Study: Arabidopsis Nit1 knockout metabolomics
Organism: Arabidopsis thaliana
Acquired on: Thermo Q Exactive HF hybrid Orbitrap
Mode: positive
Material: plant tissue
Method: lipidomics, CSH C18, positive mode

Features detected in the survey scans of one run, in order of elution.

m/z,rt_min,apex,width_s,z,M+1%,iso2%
187.127,0.57,2.3e6,2,1,11,-
306.243,0.57,1.7e6,2,1,20,-
173.165,0.57,1.2e6,2,-,-,-
244.228,0.57,6.7e5,2,-,-,-
340.249,0.58,8.4e5,3,1,24,-
321.203,0.58,2.7e6,2,1,15,6
256.080,0.58,1.8e6,2,-,-,-
272.054,0.58,1.7e6,2,-,-,-
244.191,0.58,1.1e6,2,-,-,-
170.100,0.58,1.1e6,2,-,-,-
281.152,0.58,9.6e5,2,-,-,-
278.136,0.58,6.3e5,2,-,-,-
335.219,0.58,5.7e5,2,-,-,-
291.196,0.59,1.5e6,2,1,18,-
337.199,0.59,1.4e6,2,-,-,-
237.069,0.59,6.8e5,2,-,-,-
272.222,0.60,1.8e6,2,-,-,-
181.122,0.60,1.8e6,2,1,11,-
254.212,0.60,9.4e5,2,-,-,-
228.233,0.60,8.8e5,3,-,-,-
255.159,0.61,1.2e6,3,1,18,-
300.217,0.61,9.1e5,2,-,-,-
192.138,0.62,1.3e6,2,1,15,-
272.186,0.62,1.1e6,3,-,-,-
191.164,0.62,5.4e5,2,-,-,-
229.069,0.62,9.6e5,2,1,19,-
343.296,0.63,1.6e6,2,-,-,-
460.270,0.63,1.3e6,2,1,31,-
415.212,0.63,1.2e6,2,1,26,-
377.194,0.63,5.9e5,2,-,-,-
432.238,0.63,5.0e5,2,-,-,-
160.076,0.64,5.3e5,3,-,-,-
340.249,0.65,4.9e6,2,1,22,-
368.280,0.65,3.0e6,2,1,24,-
158.154,0.65,9.5e5,2,-,-,-
327.008,0.65,8.7e5,2,-,-,-
345.204,0.65,8.4e5,2,-,-,-
329.005,0.65,8.3e5,2,-,-,-
361.178,0.65,6.9e5,2,-,-,-
305.211,0.65,5.8e5,2,-,-,-
275.201,0.66,2.6e6,2,1,20,16
257.190,0.66,1.3e6,2,1,19,-
312.301,0.66,6.1e5,2,-,-,-
1049.076,0.66,5.1e6,3,2,118,-
1049.828,0.66,4.1e6,2,1,5,-
1048.826,0.66,2.1e6,3,-,-,-
294.228,0.66,7.9e5,2,-,-,-
272.259,0.66,6.3e5,2,-,-,-
171.138,0.66,4.8e5,2,-,-,-
1052.830,0.67,1.5e6,2,2,70,-
1052.580,0.67,1.3e6,2,2,111,-
1052.330,0.67,4.9e5,2,-,-,-
271.170,0.69,2.2e6,2,-,-,-
271.144,0.69,1.3e6,2,-,-,-
453.168,0.69,1.2e6,2,1,27,-
437.194,0.69,1.0e6,3,1,28,-
419.241,0.69,6.6e5,2,-,-,-
502.317,0.69,6.6e5,1,-,-,-
442.317,0.69,5.3e5,2,-,-,-
435.215,0.69,5.1e5,2,-,-,-
459.250,0.69,4.9e5,1,-,-,-
414.286,0.69,4.9e5,2,-,-,-
261.181,0.69,1.1e6,2,-,-,-
301.285,0.69,8.3e5,2,1,17,-
172.170,0.69,6.5e5,2,-,-,-
243.084,0.69,5.4e5,2,-,-,-
256.227,0.70,1.0e6,4,1,16,-
209.154,0.71,7.8e5,2,-,-,-
330.264,0.71,6.9e5,2,1,17,-
275.201,0.71,6.0e5,2,-,-,-
382.295,0.72,5.5e5,3,1,18,-
428.385,0.73,8.2e5,2,-,-,-
363.262,0.73,1.1e6,2,1,22,-
343.227,0.73,9.8e5,3,1,24,-
359.183,0.74,1.3e6,4,1,18,-
214.252,0.74,1.2e6,1,-,-,-
382.259,0.75,1.4e6,2,1,42,-
337.201,0.75,1.3e6,3,1,18,-
509.273,0.75,1.3e6,1,-,-,-
227.201,0.75,9.5e5,2,-,-,-
348.327,0.76,3.2e6,1,-,-,-
599.410,0.76,2.7e6,1,1,43,-
378.291,0.76,1.6e6,1,-,-,-
230.248,0.76,1.2e6,1,-,-,-
301.217,0.76,8.6e5,2,-,-,-
358.296,0.76,7.2e5,2,1,22,-
357.148,0.76,6.1e5,2,1,20,-
283.206,0.76,5.7e5,1,-,-,-
295.227,0.76,5.6e5,2,-,-,-
219.175,0.76,5.5e5,2,-,-,-
352.285,0.76,4.9e5,2,-,-,-
313.238,0.76,4.9e5,2,-,-,-
237.185,0.76,4.8e5,2,-,-,-
149.024,0.77,3.1e6,12,-,-,-
141.001,0.77,3.0e6,9,1,8,-
213.149,0.77,2.9e6,1,-,-,-
181.122,0.77,1.2e6,2,1,10,-
332.280,0.77,9.9e5,2,-,-,-
191.180,0.77,5.3e5,2,-,-,-
350.255,0.77,6.6e5,16,1,24,-
131.129,0.84,1.7e6,5,-,-,-
233.112,0.87,5.7e5,5,1,15,-
221.118,0.88,9.2e5,3,1,15,-
294.207,0.88,6.2e5,4,1,17,-
277.180,0.88,6.0e5,3,1,24,-
599.411,0.89,1.1e6,4,1,43,10
322.238,0.89,8.7e5,3,1,19,-
279.102,0.89,8.1e5,3,1,22,-
255.178,0.89,5.1e5,4,1,13,11
370.202,0.90,5.2e5,4,1,25,-
518.325,0.91,1.3e6,6,1,29,6
163.133,0.91,1.3e6,5,-,-,-
244.228,0.91,5.6e5,4,1,17,-
307.227,0.92,5.3e5,4,1,23,-
382.317,0.93,1.3e6,4,1,21,-
316.285,0.95,8.7e5,5,1,20,-
287.201,0.95,6.4e5,3,1,22,-
327.232,0.96,1.3e6,3,1,23,-
309.222,0.96,5.4e5,3,1,30,-
371.163,0.97,7.3e5,7,1,20,-
316.227,0.98,6.0e5,3,1,20,-
294.207,0.99,1.6e6,3,1,17,-
200.201,0.99,8.3e5,3,1,12,-
322.238,0.99,4.9e5,3,1,22,-
308.256,1.01,3.5e6,4,1,17,1
268.264,1.01,2.9e6,4,1,19,-
294.264,1.01,8.1e5,3,1,20,-
277.238,1.01,5.2e5,3,1,22,-
267.186,1.02,2.2e6,8,-,-,-
480.354,1.02,1.5e6,3,1,24,-
422.375,1.03,1.1e6,3,1,33,-
267.173,1.05,9.1e5,3,1,14,-
520.341,1.06,2.5e6,3,1,27,6
383.259,1.08,1.4e6,3,1,24,-
131.129,1.08,7.6e5,8,-,-,-
599.410,1.09,2.6e6,8,1,47,-
478.293,1.09,7.9e5,3,1,23,-
364.270,1.09,7.4e5,3,1,20,-
440.359,1.09,5.0e5,3,1,29,-
271.227,1.10,1.1e6,6,1,20,-
141.001,1.11,3.0e6,25,1,7,-
163.133,1.11,1.4e6,13,-,-,-
286.238,1.11,8.1e5,2,1,21,-
335.126,1.12,2.7e6,3,1,19,-
318.301,1.12,1.8e6,3,1,22,-
351.100,1.12,6.8e5,2,1,20,-
537.304,1.14,5.7e5,3,1,30,-
520.341,1.15,3.8e6,3,1,32,6
268.194,1.15,2.4e6,3,-,-,-
184.100,1.15,9.5e5,3,1,12,-
185.108,1.15,4.9e5,3,-,-,-
466.294,1.16,9.8e5,3,1,25,4
478.294,1.17,5.0e5,3,1,21,-
399.251,1.20,1.2e6,3,1,22,-
409.274,1.21,3.2e6,3,1,32,5
317.115,1.21,1.6e6,3,1,18,-
579.294,1.21,1.3e6,2,1,36,-
366.264,1.21,9.6e5,4,1,34,-
130.159,1.22,3.6e6,3,-,-,-
674.440,1.23,2.4e6,3,1,35,9
264.254,1.23,3.7e6,3,1,15,-
292.285,1.23,1.7e6,3,1,18,-
269.209,1.23,6.3e5,3,-,-,-
308.280,1.24,1.9e6,3,1,21,-
291.253,1.24,1.2e6,3,1,18,-
488.275,1.26,3.1e6,3,1,24,4
395.277,1.26,2.4e6,3,1,22,-
418.353,1.26,1.4e6,3,1,23,-
510.257,1.26,1.2e6,3,1,23,-
355.285,1.26,6.6e5,5,1,17,-
373.295,1.26,5.8e5,4,1,18,-
390.322,1.27,6.6e5,4,1,28,-
372.348,1.31,5.6e5,4,1,26,-
1045.328,1.33,5.3e6,5,1,19,-
1045.077,1.33,4.5e6,5,2,109,-
1045.829,1.33,3.3e6,5,1,5,-
1044.827,1.33,1.8e6,4,-,-,-
572.395,1.33,8.6e5,3,1,48,5
507.272,1.33,8.5e5,3,1,31,-
337.201,1.33,5.8e5,3,1,30,21
690.435,1.34,8.2e5,3,1,42,-
260.238,1.34,6.9e5,3,1,23,-
1048.832,1.35,1.1e6,4,2,81,-
1048.582,1.35,8.4e5,4,2,142,-
523.267,1.36,5.2e5,3,-,-,-
496.341,1.38,4.5e6,3,1,28,5
672.424,1.39,5.4e5,6,1,34,13
409.274,1.41,1.7e6,4,1,28,4
395.277,1.41,1.1e6,3,1,22,-
454.294,1.41,8.1e5,3,1,23,-
784.477,1.41,5.6e5,3,1,44,16
332.332,1.46,2.0e6,3,1,24,-
273.206,1.46,4.8e5,2,1,22,-
615.246,1.47,7.2e5,3,1,50,21
305.248,1.49,1.0e6,7,-,-,-
349.253,1.49,9.7e5,3,-,-,-
367.264,1.49,3.7e6,3,1,30,4
300.290,1.50,6.2e5,3,1,18,-
247.210,1.51,7.8e5,3,1,14,5
228.233,1.52,1.3e6,3,1,16,-
